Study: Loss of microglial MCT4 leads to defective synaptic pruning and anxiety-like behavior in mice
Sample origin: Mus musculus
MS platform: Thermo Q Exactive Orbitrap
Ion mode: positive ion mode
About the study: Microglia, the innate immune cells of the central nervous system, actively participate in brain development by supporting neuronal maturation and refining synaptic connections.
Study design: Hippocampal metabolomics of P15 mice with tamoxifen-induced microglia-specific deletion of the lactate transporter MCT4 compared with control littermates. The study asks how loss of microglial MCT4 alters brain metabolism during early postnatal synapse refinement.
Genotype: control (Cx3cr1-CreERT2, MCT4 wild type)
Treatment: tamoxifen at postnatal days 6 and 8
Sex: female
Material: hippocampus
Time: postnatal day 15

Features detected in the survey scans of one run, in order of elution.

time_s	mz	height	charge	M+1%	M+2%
244	139.023	8.7e4	-	-	-
244	176.499	7.3e4	-	-	-
244	199.001	5.9e4	-	-	-
244	129.952	5.9e4	-	-	-
244	156.986	5.0e4	-	-	-
244	85.067	7.4e4	-	-	-
244	231.951	4.9e4	-	-	-
244	202.016	8.0e4	-	-	-
244	110.034	6.4e4	-	-	-
245	221.017	7.1e4	-	-	-
245	114.517	4.9e4	-	-	-
245	161.050	1.2e5	-	-	-
245	126.989	8.0e4	-	-	-
246	154.985	4.5e5	-	-	-
246	97.969	3.7e5	-	-	-
246	82.022	3.3e5	-	-	-
246	119.037	1.9e5	-	-	-
246	113.518	1.0e5	-	-	-
246	201.991	9.9e4	-	-	-
246	150.056	6.0e4	-	-	-
246	214.971	5.7e4	-	-	-
246	117.982	5.4e4	-	-	-
246	102.023	4.1e4	-	-	-
246	138.495	7.7e5	-	-	-
246	304.892	2.7e5	-	-	-
246	72.937	2.4e5	-	-	-
246	112.520	2.4e5	-	-	-
246	299.913	1.6e5	-	-	-
246	182.977	1.6e5	-	-	-
246	126.537	1.3e5	-	-	-
246	232.961	1.2e5	-	-	-
246	110.011	1.1e5	-	-	-
246	103.955	9.7e4	-	-	-
246	187.960	7.3e4	-	-	-
246	294.863	5.3e4	-	-	-
246	141.994	5.3e4	-	-	-
246	118.065	4.7e4	-	-	-
246	147.971	1.9e5	-	-	-
246	94.547	1.2e5	-	-	-
246	242.983	8.5e4	-	-	-
246	124.042	7.6e4	-	-	-
246	194.975	6.2e4	-	-	-
247	199.181	6.1e4	-	-	-
247	68.993	7.0e5	-	-	-
247	110.017	5.2e5	-	-	-
247	91.006	1.7e5	-	-	-
247	168.484	1.7e5	-	-	-
247	188.458	1.2e5	-	-	-
247	225.987	1.1e5	-	-	-
247	170.981	8.1e4	-	-	-
247	143.959	4.2e4	-	-	-
248	140.011	5.6e5	-	-	-
248	212.012	3.8e5	-	-	-
248	82.022	3.7e5	-	-	-
248	130.509	3.3e5	-	-	-
248	96.961	3.0e5	-	-	-
248	197.993	2.9e5	-	-	-
248	72.937	2.7e5	-	-	-
248	190.993	2.5e5	-	-	-
248	94.546	2.2e5	-	-	-
248	193.974	1.7e5	-	-	-
248	260.011	1.6e5	-	-	-
248	189.980	1.4e5	-	-	-
248	159.965	1.1e5	-	-	-
248	127.023	1.1e5	-	-	-
248	303.058	1.0e5	-	-	-
248	236.957	9.5e4	-	-	-
248	329.918	9.4e4	-	-	-
248	172.996	8.8e4	-	-	-
248	127.972	7.4e4	-	-	-
248	191.978	6.7e4	-	-	-
248	120.015	6.5e4	-	-	-
248	279.954	6.5e4	-	-	-
248	85.067	5.9e4	-	-	-
248	185.989	5.3e4	-	-	-
248	115.964	4.1e5	-	-	-
248	134.045	5.5e4	-	-	-
248	173.956	5.2e4	-	-	-
248	82.014	4.7e4	-	-	-
248	96.961	3.1e5	-	-	-
248	162.998	3.1e5	-	-	-
248	214.004	2.8e5	-	-	-
248	127.967	2.7e5	-	-	-
248	169.998	2.2e5	-	-	-
248	249.970	1.9e5	-	-	-
248	296.971	1.1e5	-	-	-
248	126.006	8.2e4	-	-	-
248	316.914	6.9e4	-	-	-
248	242.525	6.0e4	-	-	-
248	142.991	4.8e4	-	-	-
248	261.917	4.4e4	-	-	-
248	169.017	4.1e4	-	-	-
248	69.495	3.5e4	-	-	-
249	141.051	6.1e4	-	-	-
249	68.993	6.9e5	-	-	-
249	88.509	6.2e5	-	-	-
249	113.960	1.4e5	-	-	-
249	217.999	1.3e5	-	-	-
249	129.954	7.3e4	-	-	-
249	275.938	6.3e4	-	-	-
